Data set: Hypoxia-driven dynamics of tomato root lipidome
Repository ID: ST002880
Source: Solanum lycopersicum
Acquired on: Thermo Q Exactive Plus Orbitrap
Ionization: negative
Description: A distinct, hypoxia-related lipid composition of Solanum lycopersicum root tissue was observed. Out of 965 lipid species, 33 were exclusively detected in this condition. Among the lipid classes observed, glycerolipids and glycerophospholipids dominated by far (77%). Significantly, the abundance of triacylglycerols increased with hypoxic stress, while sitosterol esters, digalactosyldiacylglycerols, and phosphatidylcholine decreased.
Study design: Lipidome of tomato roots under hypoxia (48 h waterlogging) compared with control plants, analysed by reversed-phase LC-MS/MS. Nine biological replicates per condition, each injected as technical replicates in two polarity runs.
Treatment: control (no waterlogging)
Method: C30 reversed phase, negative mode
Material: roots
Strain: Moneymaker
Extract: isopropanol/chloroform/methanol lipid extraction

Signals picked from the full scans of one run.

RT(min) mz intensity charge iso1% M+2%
5.54 498.9703 6.4e4 - - -
5.57 279.2331 4.3e5 1 15 -
5.57 538.1333 1.7e5 1 44 -
5.57 158.9105 1.6e5 - - -
5.57 112.9801 1.4e5 - - -
5.57 325.2387 1.3e5 - - -
5.57 112.9875 1.1e5 - - -
5.57 307.9045 7.7e4 - - -
5.59 422.1620 6.6e4 - - -
5.65 113.0236 1.5e5 - - -
5.67 313.2388 1.7e5 - - -
5.67 132.9275 5.9e4 - - -
5.70 115.9607 1.7e5 - - -
5.70 386.1407 1.3e5 - - -
5.70 341.1427 1.1e5 - - -
5.73 115.8794 1.9e5 - - -
5.73 119.9230 1.9e5 - - -
5.73 144.8666 1.1e5 - - -
5.75 100.9246 6.3e5 - - -
5.75 144.9165 1.3e5 - - -
5.75 615.3154 6.7e4 1 42 -
5.75 132.9170 5.9e4 - - -
5.78 661.3060 8.7e4 1 42 -
5.81 266.1481 8.2e4 - - -
5.81 341.2699 6.5e4 - - -
5.83 144.9175 1.2e5 - - -
5.83 159.9819 8.4e4 - - -
5.89 371.8861 9.4e4 - - -
5.89 193.9321 6.5e4 - - -
5.91 116.9691 6.0e4 - - -
5.94 100.9246 5.5e5 - - -
5.94 257.9087 2.4e5 - - -
5.94 213.9181 1.2e5 - - -
5.96 299.2594 7.7e4 - - -
5.96 119.9307 7.3e4 - - -
5.96 448.1563 6.8e4 - - -
5.99 457.3175 1.4e5 1 33 -
6.01 115.9592 1.7e5 - - -
6.01 221.0817 1.5e5 - - -
6.01 319.8173 1.2e5 - - -
6.01 321.8144 1.1e5 - - -
6.01 443.8240 1.0e5 1 29 -
6.04 158.9680 8.9e4 - - -
6.07 144.9174 1.1e5 - - -
6.07 214.9089 9.1e4 - - -
6.09 665.3587 1.4e5 1 54 -
6.09 472.3365 6.8e4 - - -
6.14 115.8786 1.8e5 - - -
6.14 415.8815 1.2e5 1 37 -
6.17 201.8489 1.2e5 - - -
6.17 158.9674 9.2e4 - - -
6.20 552.3311 7.8e4 - - -
6.22 116.9677 9.3e4 - - -
6.25 144.9281 9.5e4 - - -
6.25 295.8670 8.5e4 - - -
6.27 358.8264 6.4e4 - - -
6.32 228.9056 1.0e5 - - -
6.32 158.9816 8.7e4 - - -
6.32 193.9320 6.3e4 - - -
6.35 130.9278 4.5e5 - - -
6.35 471.3330 2.2e5 - - -
6.35 115.9231 1.9e5 - - -
6.35 144.9787 1.1e5 - - -
6.35 144.9281 1.1e5 - - -
6.37 100.9246 5.6e5 - - -
6.40 301.9042 1.3e5 - - -
6.40 299.7765 1.1e5 - - -
6.43 418.8765 2.6e5 - - -
6.43 321.8143 1.7e5 - - -
6.43 197.8559 1.6e5 - - -
6.43 443.8236 1.3e5 - - -
6.43 335.9125 1.2e5 - - -
6.43 319.8173 1.2e5 - - -
6.43 445.8208 1.0e5 - - -
6.43 112.9464 7.4e4 - - -
6.43 207.8365 6.9e4 - - -
6.43 405.2684 6.7e4 - - -
6.43 205.8392 6.3e4 - - -
6.45 115.9152 1.8e5 - - -
6.45 210.9160 1.5e5 - - -
6.45 144.9164 1.1e5 - - -
6.45 144.8672 7.9e4 - - -
6.48 299.2594 1.6e5 1 22 -
6.53 100.9246 6.0e5 - - -
6.53 130.9278 4.3e5 - - -
6.53 115.9598 1.9e5 - - -
6.53 211.0794 1.6e5 - - -
6.53 116.9682 1.0e5 - - -
6.53 419.8754 9.7e4 - - -
6.64 115.9155 1.9e5 - - -
6.64 112.9801 1.6e5 - - -
6.64 158.9803 1.3e5 - - -
6.64 468.1436 7.3e4 - - -
6.64 204.9399 6.8e4 - - -
6.67 226.9782 3.8e5 1 5 -
6.67 158.9676 1.9e5 - - -
6.67 193.9308 9.0e4 - - -
6.67 158.9113 8.5e4 - - -
6.67 657.1582 8.2e4 - - -
6.67 384.1613 6.5e4 - - -
6.69 112.9807 1.4e5 - - -
6.69 239.1288 7.5e4 - - -
6.72 113.0231 2.5e5 - - -
6.72 483.1958 6.0e4 - - -
6.75 159.0389 1.8e5 - - -
6.75 655.1596 1.4e5 1 55 -
6.75 501.3144 1.3e5 - - -
6.75 679.3742 1.0e5 - - -
6.75 597.1891 7.6e4 - - -
6.77 398.1617 9.2e4 - - -
6.77 858.5505 7.8e4 1 42 -
6.80 339.2332 5.8e5 1 25 -
6.80 514.1334 3.7e5 1 40 14
6.80 112.9450 1.6e5 - - -
6.80 248.9604 1.6e5 - - -
6.80 112.9802 1.5e5 - - -
6.80 383.2595 1.1e5 1 37 -
6.80 353.1640 1.1e5 - - -
6.80 371.1533 7.9e4 - - -
6.80 243.0518 6.9e4 - - -
6.82 255.2330 2.9e5 - - -
6.82 301.2388 1.7e5 1 23 -
6.82 159.0401 1.2e5 - - -
6.82 144.9587 1.0e5 - - -
6.82 294.9505 1.0e5 - - -
6.82 280.8985 8.3e4 - - -
6.82 387.2479 7.5e4 - - -
6.82 437.2060 6.7e4 - - -
6.82 113.0242 6.6e4 - - -
6.88 115.8791 1.9e5 - - -
6.90 176.9124 1.4e5 - - -
6.90 132.9271 6.0e4 - - -
6.93 115.9154 2.0e5 - - -
6.96 144.8670 7.3e4 - - -
7.01 130.9278 4.1e5 - - -
7.01 641.4275 7.9e4 - - -
7.04 117.9239 2.5e5 - - -
7.04 613.3574 9.7e4 1 51 -
7.04 657.1576 6.3e4 - - -
7.06 327.2544 8.4e4 1 28 -
7.06 545.3695 6.7e4 - - -
7.06 313.0788 6.3e4 - - -
7.09 426.1720 6.6e5 1 28 6
7.09 381.1742 4.9e5 1 25 -
7.09 281.2487 1.4e5 1 29 -
7.09 596.3940 1.2e5 1 45 -
7.12 540.1492 1.4e5 1 42 -
7.12 112.9804 1.3e5 - - -
7.12 148.9379 1.1e5 - - -
7.12 159.0410 1.0e5 - - -
7.12 158.9109 1.0e5 - - -
7.12 113.0241 9.2e4 - - -
7.14 113.0231 1.9e5 - - -
7.20 130.9278 4.5e5 - - -
7.20 144.9163 1.2e5 - - -
7.22 116.8861 9.5e4 - - -
7.22 287.9037 8.6e4 - - -
7.22 162.9302 6.1e4 - - -
7.25 144.9282 1.1e5 - - -
7.25 401.8810 8.1e4 - - -
7.25 150.9800 6.6e4 - - -
7.30 566.3468 7.8e4 1 40 -
7.30 670.4457 7.1e4 1 44 -
7.33 130.9278 4.5e5 - - -
7.33 244.8487 1.6e5 - - -
7.33 335.9124 9.7e4 - - -
7.35 257.9085 1.8e5 - - -
7.35 228.8536 1.1e5 - - -
7.35 856.5354 9.6e4 1 67 -
7.35 112.9978 6.5e4 - - -
7.38 100.9246 5.9e5 - - -
7.38 213.9103 3.7e5 - - -
7.38 115.9594 1.9e5 1 11 -
7.38 144.9164 1.2e5 - - -
7.38 144.9795 1.1e5 - - -
7.38 116.9687 1.0e5 - - -
7.38 213.9182 1.0e5 - - -
7.38 433.3325 7.3e4 - - -
7.38 132.9715 6.0e4 - - -
7.43 112.9804 1.4e5 - - -
7.46 115.9152 2.0e5 - - -
7.46 414.1719 1.9e5 - - -
7.46 627.4119 1.5e5 1 30 -
7.46 115.9405 8.8e4 - - -
7.46 921.4902 6.7e4 - - -
7.49 115.9235 1.9e5 - - -
7.49 693.3900 6.1e4 - - -
7.49 248.9605 6.0e4 - - -
7.51 525.3801 1.2e5 1 39 -
7.54 148.9380 1.1e5 - - -
7.54 703.5053 6.9e4 - - -
7.59 465.3046 2.0e5 1 25 -
7.59 115.8799 1.9e5 - - -
7.59 369.1739 1.7e5 1 30 -
7.62 116.9238 1.5e5 - - -
7.62 112.9803 1.4e5 - - -
7.62 309.2075 1.4e5 1 29 -
7.62 768.4830 7.7e4 - - -
7.62 769.4861 6.8e4 - - -
7.64 130.9278 4.8e5 - - -
